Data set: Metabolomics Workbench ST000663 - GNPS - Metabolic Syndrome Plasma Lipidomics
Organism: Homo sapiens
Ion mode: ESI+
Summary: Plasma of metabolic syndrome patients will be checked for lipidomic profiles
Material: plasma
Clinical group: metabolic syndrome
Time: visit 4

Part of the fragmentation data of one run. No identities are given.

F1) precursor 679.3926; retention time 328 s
{651.278, 4}
{454.294, 8}
{185.076, 9}
{184.073, 100}
{59.063, 31}

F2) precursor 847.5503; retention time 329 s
{847.542, 31}
{830.519, 2}
{788.501, 3}
{787.530, 100}
{780.565, 3}
{774.473, 5}
{770.532, 1}
{770.510, 6}
{770.479, 2}
{723.546, 2}
{668.442, 1}
{606.274, 4}
{552.339, 15}
{524.279, 3}
{503.282, 4}
{444.219, 2}
{442.197, 1}
{401.197, 1}
{399.257, 1}
{334.173, 2}
{219.178, 7}
{184.075, 9}

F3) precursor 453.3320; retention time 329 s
{453.335, 100}
{333.135, 3}
{187.036, 32}

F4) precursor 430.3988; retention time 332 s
{412.363, 8}
{402.345, 11}
{374.315, 5}
{332.270, 4}
{318.253, 3}
{304.235, 5}
{234.158, 5}
{233.154, 4}
{220.143, 5}
{219.137, 8}
{206.125, 11}
{205.122, 13}
{201.127, 4}
{192.109, 10}
{191.106, 13}
{187.110, 4}
{178.095, 9}
{177.090, 13}
{176.115, 5}
{175.111, 5}
{166.094, 53}
{165.091, 100}
{164.115, 14}
{163.112, 18}
{150.099, 7}
{149.096, 11}
{137.096, 6}
{57.072, 4}

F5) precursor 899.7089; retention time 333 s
{899.718, 39}
{896.775, 1}
{882.648, 4}
{840.520, 1}
{839.580, 1}
{839.545, 2}
{839.509, 4}
{753.553, 2}
{752.513, 2}
{731.547, 2}
{711.544, 10}
{528.482, 1}
{509.378, 1}
{471.375, 2}
{469.367, 4}
{453.390, 83}
{453.333, 100}
{452.389, 3}
{435.378, 2}
{432.354, 2}
{430.368, 7}
{429.369, 13}
{279.090, 1}
{187.038, 3}

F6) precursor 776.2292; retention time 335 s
{776.230, 100}
{754.548, 2}
{741.192, 15}
{730.543, 6}
{725.174, 1}
{716.489, 1}
{519.142, 5}
{503.108, 15}
{445.120, 25}
{429.089, 21}
{415.036, 4}
{389.115, 3}
{371.101, 43}
{359.027, 3}
{355.069, 44}
{341.017, 14}
{299.062, 3}
{297.082, 6}
{285.008, 2}
{281.051, 15}
{268.977, 1}
{266.999, 5}
{223.063, 6}
{221.084, 1}
{207.031, 1}
{184.072, 5}
{149.044, 1}
{147.065, 1}

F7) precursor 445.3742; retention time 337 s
{445.378, 86}
{428.381, 13}
{428.353, 100}
{400.353, 29}
{316.254, 5}
{186.121, 7}
{185.113, 4}
{149.095, 1}
{139.076, 3}
{121.102, 1}

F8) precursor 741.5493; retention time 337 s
{741.548, 100}
{731.531, 4}
{730.545, 20}
{730.491, 1}
{693.433, 2}
{682.484, 19}
{644.509, 1}
{600.487, 2}
{569.468, 1}
{558.486, 16}
{502.325, 2}
{350.341, 1}
{219.178, 1}
{184.072, 6}
{146.981, 3}

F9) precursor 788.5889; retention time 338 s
{788.584, 28}
{730.538, 100}
{728.501, 1}
{728.183, 1}
{184.074, 14}

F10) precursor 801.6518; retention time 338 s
{801.642, 7}
{784.522, 17}
{728.464, 2}
{219.175, 100}
{203.143, 3}
{184.073, 4}

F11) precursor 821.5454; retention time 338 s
{821.539, 100}
{810.535, 1}
{799.491, 1}
{791.493, 4}
{790.553, 1}
{763.550, 3}
{762.451, 1}
{759.521, 1}
{752.528, 4}
{748.523, 2}
{748.460, 15}
{748.441, 5}
{692.388, 29}
{646.393, 4}
{638.496, 1}
{636.337, 9}
{636.304, 2}
{615.532, 1}
{580.333, 1}
{580.281, 4}
{530.289, 3}
{484.267, 2}
{431.345, 1}
{398.207, 1}
{341.253, 6}
{219.172, 6}
{184.074, 6}
{59.065, 1}

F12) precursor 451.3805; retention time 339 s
{451.381, 100}
{421.279, 23}
{392.388, 27}
{392.357, 98}
{391.319, 5}
{251.167, 22}
{201.123, 8}
{179.103, 4}
{177.088, 17}
{165.091, 21}
{151.073, 7}
{85.102, 5}
{71.090, 5}
{59.065, 15}

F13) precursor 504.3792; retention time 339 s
{504.379, 100}
{487.421, 4}
{469.272, 4}
{445.371, 4}
{444.396, 3}
{444.374, 7}
{432.365, 4}
{427.355, 7}
{424.361, 4}
{422.396, 24}
{385.262, 1}
{325.330, 2}
{325.310, 24}
{238.119, 25}
{231.117, 1}
{220.111, 11}
{206.146, 1}
{180.083, 2}
{166.108, 1}
{156.139, 17}
{151.075, 2}
{149.019, 1}
{138.128, 5}
{137.058, 1}
{98.101, 1}

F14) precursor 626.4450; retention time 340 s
{626.438, 100}
{566.424, 53}
{566.389, 60}
{551.384, 26}
{429.372, 4}
{288.137, 3}

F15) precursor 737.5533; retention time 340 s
{737.550, 100}
{678.477, 37}
{596.463, 2}
{554.491, 22}
{548.469, 2}
{184.074, 5}
{146.981, 1}

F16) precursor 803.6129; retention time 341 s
{800.969, 1}
{786.531, 30}
{785.534, 1}
{744.464, 3}
{730.469, 3}
{620.465, 3}
{221.180, 18}
{220.178, 76}
{219.175, 100}
{204.147, 1}
{203.143, 2}
{184.075, 3}

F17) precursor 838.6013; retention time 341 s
{838.603, 20}
{820.621, 1}
{804.546, 1}
{780.550, 100}
{779.460, 2}
{778.540, 1}
{765.446, 1}
{578.516, 2}
{184.073, 13}

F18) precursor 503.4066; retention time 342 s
{503.407, 100}
{486.343, 98}
{468.265, 22}
{461.370, 14}
{443.349, 54}
{431.345, 93}
{415.362, 20}
{403.363, 20}
{217.117, 10}
{207.104, 24}
{203.106, 40}
{183.068, 24}
{179.074, 9}
{167.075, 53}
{57.070, 3}

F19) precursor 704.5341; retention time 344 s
{702.344, 1}
{702.302, 1}
{686.570, 2}
{185.076, 18}
{184.074, 100}
{125.000, 3}
{86.097, 1}

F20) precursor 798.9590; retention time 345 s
{796.024, 9}
{780.550, 2}
{756.537, 4}
{595.456, 6}
{573.504, 2}
{483.372, 3}
{391.315, 3}
{391.280, 100}
{390.035, 3}
{279.159, 8}
{227.127, 2}
{184.095, 2}
{184.073, 51}
{167.034, 8}
{149.020, 17}
{124.999, 2}
{121.033, 3}
{113.132, 5}
{71.087, 3}

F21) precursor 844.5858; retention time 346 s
{844.578, 100}
{784.599, 3}
{757.556, 82}
{756.568, 5}
{756.535, 9}
{661.413, 4}
{477.327, 4}
{219.179, 2}
{184.074, 15}
{59.063, 4}

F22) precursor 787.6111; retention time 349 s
{770.579, 7}
{728.476, 4}
{727.558, 100}
{726.567, 24}
{686.471, 7}
{685.556, 7}
{668.490, 24}
{604.504, 8}
{602.532, 6}
{544.499, 5}
{524.315, 9}
{502.495, 3}
{478.322, 4}
{185.075, 6}
{184.073, 85}
{125.003, 8}

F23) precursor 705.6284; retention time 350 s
{703.313, 3}
{687.568, 5}
{186.078, 18}
{185.076, 41}
{184.073, 100}
{125.000, 3}
{86.098, 2}

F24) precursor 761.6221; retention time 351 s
{761.622, 9}
{703.571, 100}
{184.073, 25}

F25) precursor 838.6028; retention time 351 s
{838.605, 14}
{780.552, 100}
{653.551, 2}
{184.073, 15}

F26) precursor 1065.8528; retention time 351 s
{1065.846, 100}
{806.099, 6}
{725.554, 85}
{714.567, 7}
{703.575, 99}
{685.569, 1}
{685.011, 1}
{666.496, 4}
{666.476, 9}
{542.498, 5}
{184.072, 22}

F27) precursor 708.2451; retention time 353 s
{706.582, 5}
{705.603, 2}
{704.578, 4}
{689.581, 2}
{188.086, 1}
{187.082, 6}
{186.078, 25}
{185.077, 27}
{184.073, 100}
{124.999, 5}
{86.100, 2}
{60.082, 2}

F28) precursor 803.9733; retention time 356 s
{784.571, 5}
{783.568, 100}
{782.566, 88}
{757.554, 1}
{745.555, 29}
{744.551, 3}
{620.470, 1}
{185.076, 4}
{184.073, 55}
{124.999, 1}

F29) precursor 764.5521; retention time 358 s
{764.550, 100}
{762.083, 2}
{756.575, 3}
{756.530, 1}
{751.592, 1}
{730.611, 1}
{729.622, 1}
{729.585, 22}
{706.538, 20}
{705.567, 1}
{704.561, 1}
{703.586, 1}
{629.750, 1}
{623.500, 38}
{621.537, 1}
{579.518, 3}
{478.309, 1}
{337.272, 4}
{184.073, 35}
{124.997, 1}

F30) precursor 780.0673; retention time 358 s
{780.068, 9}
{760.567, 4}
{759.558, 17}
{758.574, 10}
{758.556, 10}
{758.529, 6}
{757.580, 1}
{757.548, 15}
{756.544, 10}
{753.553, 1}
{751.582, 4}
{744.644, 3}
{720.461, 22}
{643.934, 1}
{599.534, 4}
{596.487, 11}
{596.460, 8}
{595.477, 1}
{595.453, 1}
{525.327, 1}
{186.082, 1}
{186.077, 3}
{185.079, 15}
{184.073, 100}
{125.000, 3}

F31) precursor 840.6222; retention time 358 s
{840.614, 19}
{782.568, 100}
{184.073, 14}

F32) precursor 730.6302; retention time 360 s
{728.254, 4}
{712.581, 7}
{185.077, 25}
{184.074, 100}
{125.000, 3}
{86.097, 2}

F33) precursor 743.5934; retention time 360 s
{735.621, 7}
{735.581, 25}
{734.605, 18}
{734.563, 4}
{732.529, 11}
{708.529, 7}
{702.221, 7}
{702.211, 16}
{692.477, 21}
{684.476, 12}
{622.447, 7}
{602.515, 65}
{601.516, 16}
{574.490, 13}
{552.527, 22}
{528.512, 9}
{520.504, 9}
{353.228, 13}
{186.077, 25}
{185.076, 15}
{184.101, 5}
{184.071, 100}

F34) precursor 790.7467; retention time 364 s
{732.552, 57}
{649.519, 4}
{605.544, 1}
{604.540, 1}
{404.388, 35}
{387.364, 1}
{386.376, 2}
{369.352, 100}
{184.073, 17}

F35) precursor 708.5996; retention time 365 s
{708.600, 100}
{706.338, 1}
{285.171, 1}
{187.081, 2}
{186.078, 11}
{185.077, 9}
{184.074, 28}
{125.001, 1}

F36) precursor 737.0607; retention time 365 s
{737.064, 100}
{707.530, 14}
{707.038, 13}
{677.511, 9}
{553.537, 17}
{529.500, 6}
{528.520, 3}
{523.527, 8}
{522.527, 40}
{463.803, 5}
{187.079, 5}
{186.082, 19}
{185.076, 14}
{184.073, 39}
{86.098, 1}

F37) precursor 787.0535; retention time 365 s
{787.055, 100}
{784.501, 3}
{708.440, 3}
{658.938, 7}
{623.523, 3}
{623.472, 4}
{550.332, 13}
{546.516, 3}
{528.492, 1}
{478.331, 3}
{470.225, 2}
{308.304, 3}
{186.076, 5}
{185.076, 6}
{184.073, 19}
{125.004, 2}
{86.098, 2}

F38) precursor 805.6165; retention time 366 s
{805.617, 100}
{788.520, 3}
{787.638, 1}
{787.602, 2}
{783.577, 1}
{782.595, 1}
{782.560, 2}
{770.517, 1}
{746.478, 2}
{745.455, 1}
{645.487, 2}
{622.490, 4}
{621.477, 1}
{414.279, 1}
{219.178, 1}
{184.074, 28}
{125.001, 1}

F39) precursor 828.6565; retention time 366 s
{807.572, 7}
{806.568, 8}
{770.572, 4}
{769.477, 100}
{645.485, 88}
{623.502, 10}
{184.074, 6}
{146.982, 3}

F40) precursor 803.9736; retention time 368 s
{803.968, 1}
{784.569, 5}
{783.570, 98}
{783.408, 1}
{782.567, 100}
{781.584, 2}
{603.532, 2}
{413.267, 8}
{185.077, 9}
{184.074, 80}
{125.001, 2}

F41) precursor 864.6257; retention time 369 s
{864.616, 18}
{806.568, 100}
{184.074, 11}

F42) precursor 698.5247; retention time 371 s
{681.470, 100}
{561.377, 2}
{547.394, 4}
{413.327, 3}
{119.086, 23}

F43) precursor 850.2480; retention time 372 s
{850.248, 100}
{815.212, 18}
{799.193, 3}
{577.123, 4}
{519.131, 2}
{503.107, 7}
{463.129, 1}
{445.119, 25}
{429.088, 25}
{415.034, 4}
{389.110, 1}
{371.101, 38}
{359.030, 3}
{355.069, 60}
{341.018, 14}
{299.063, 3}
{297.084, 5}
{285.011, 2}
{281.050, 12}
{268.982, 2}
{267.000, 6}
{225.041, 1}
{223.064, 5}
{221.085, 2}
{207.032, 2}
{184.075, 1}
{149.044, 1}
{147.066, 1}

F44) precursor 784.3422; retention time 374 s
{782.564, 2}
{186.077, 3}
{185.076, 18}
{184.073, 100}
{125.000, 4}
{86.098, 2}

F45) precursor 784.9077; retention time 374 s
{782.047, 7}
{186.077, 18}
{185.076, 43}
{184.073, 100}
{125.000, 5}
{86.098, 2}

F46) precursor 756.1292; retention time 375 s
{184.072, 100}
{125.001, 3}

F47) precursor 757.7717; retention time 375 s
{756.194, 2}
{756.150, 4}
{756.104, 6}
{739.600, 1}
{186.079, 2}
{185.076, 6}
{184.073, 100}
{124.998, 3}
{86.099, 1}

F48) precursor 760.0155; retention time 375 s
{757.131, 10}
{576.507, 2}
{503.331, 1}
{497.341, 3}
{496.338, 2}
{185.076, 37}
{184.962, 4}
{184.849, 2}
{184.073, 100}
{166.062, 2}
{125.000, 11}
{86.098, 4}

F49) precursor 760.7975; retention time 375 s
{758.132, 13}
{577.506, 1}
{498.344, 2}
{497.340, 2}
{186.077, 30}
{185.076, 55}
{184.073, 100}
{125.000, 7}
{86.098, 3}

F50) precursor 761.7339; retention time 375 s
{759.122, 4}
{187.081, 4}
{186.078, 33}
{185.076, 44}
{184.073, 100}
{125.000, 3}

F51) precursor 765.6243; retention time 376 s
{624.503, 100}
{623.530, 3}
{623.501, 10}
{580.534, 49}
{579.529, 6}
{184.070, 1}
